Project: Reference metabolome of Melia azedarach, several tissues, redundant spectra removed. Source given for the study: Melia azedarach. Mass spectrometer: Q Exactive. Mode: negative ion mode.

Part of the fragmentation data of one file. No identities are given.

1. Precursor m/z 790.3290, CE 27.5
61.9883	100

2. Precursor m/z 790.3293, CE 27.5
61.9883	100

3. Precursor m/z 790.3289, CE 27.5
61.9883	100

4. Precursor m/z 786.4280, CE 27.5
61.9883	100

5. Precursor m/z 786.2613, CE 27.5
61.9883	100

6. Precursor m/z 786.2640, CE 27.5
61.9883	100

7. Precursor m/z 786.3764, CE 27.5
61.9883	100

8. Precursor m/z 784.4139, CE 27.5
784.4233	12
278.2206	3
277.2173	5
210.1217	4
209.1183	10
80.9652	9
61.9883	100

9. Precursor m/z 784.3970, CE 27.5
61.9883	100

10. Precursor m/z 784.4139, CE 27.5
784.4233	12
278.2206	3
277.2173	5
210.1217	4
209.1183	10
80.9652	9
61.9883	100

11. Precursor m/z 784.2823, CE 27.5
61.9883	100

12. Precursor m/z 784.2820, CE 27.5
61.9883	100

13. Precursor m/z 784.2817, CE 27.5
61.9883	100

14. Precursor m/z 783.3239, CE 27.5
147.0452	8
121.0296	9
61.9883	100
59.0138	67

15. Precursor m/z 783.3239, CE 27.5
147.0452	8
121.0296	9
61.9883	100
59.0138	67

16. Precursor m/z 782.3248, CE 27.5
147.0452	6
61.9883	100

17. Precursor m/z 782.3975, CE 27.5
61.9883	100
59.0138	4

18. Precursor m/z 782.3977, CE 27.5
61.9883	100
59.0138	4

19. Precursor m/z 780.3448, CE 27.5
88.9881	4
61.9883	100

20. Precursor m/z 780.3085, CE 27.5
61.9883	100

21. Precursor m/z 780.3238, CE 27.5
61.9883	100

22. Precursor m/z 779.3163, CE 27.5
290.1147	7
289.1114	100
96.9601	73
79.9573	4

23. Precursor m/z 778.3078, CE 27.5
61.9883	100

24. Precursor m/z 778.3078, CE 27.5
61.9883	100

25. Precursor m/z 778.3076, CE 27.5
61.9883	100

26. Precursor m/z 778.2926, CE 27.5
700.3208	8
147.0452	7
61.9883	100
59.0138	12

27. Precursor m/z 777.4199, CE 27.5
777.4115	30
723.4331	6
697.4142	5
513.3072	12
501.8212	4
489.0870	4
445.2124	5
437.2040	8
278.2189	9
277.2171	100
253.0933	11
241.9077	4
235.0839	9
227.1292	19
225.1136	5
210.1219	5
209.1183	68
201.1133	30
156.8467	4
120.0754	4
115.8675	4
108.8469	5
66.9156	4
61.9882	13

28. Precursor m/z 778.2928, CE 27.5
61.9883	100

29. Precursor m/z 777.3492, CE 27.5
59.0138	100

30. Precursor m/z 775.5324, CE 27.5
61.9883	100

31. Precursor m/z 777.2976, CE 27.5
88.9880	100
61.9883	28
60.9931	19
59.0138	10

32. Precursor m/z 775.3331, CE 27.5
59.0138	100

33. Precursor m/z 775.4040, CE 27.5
775.3972	12
722.4186	9
721.4160	42
696.4064	9
695.4000	42
513.3044	7
461.2036	16
443.1920	8
417.1758	6
309.1743	4
278.2204	7
277.2173	100
253.0927	10
235.0825	10
225.1132	39
207.1029	25
199.0973	12
171.1026	23
163.1122	4
109.0659	6
101.0242	3
71.0136	3
61.9883	37
59.0138	4

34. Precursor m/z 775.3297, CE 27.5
61.9883	100

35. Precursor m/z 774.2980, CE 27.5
711.3033	3
85.0295	6
61.9883	100

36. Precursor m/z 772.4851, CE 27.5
61.9883	100

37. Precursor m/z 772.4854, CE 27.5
61.9883	100

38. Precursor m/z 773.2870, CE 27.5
353.0874	22
192.0594	4
191.0560	100
85.0295	7

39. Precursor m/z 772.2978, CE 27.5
61.9883	100

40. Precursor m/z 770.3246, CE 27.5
61.9883	100
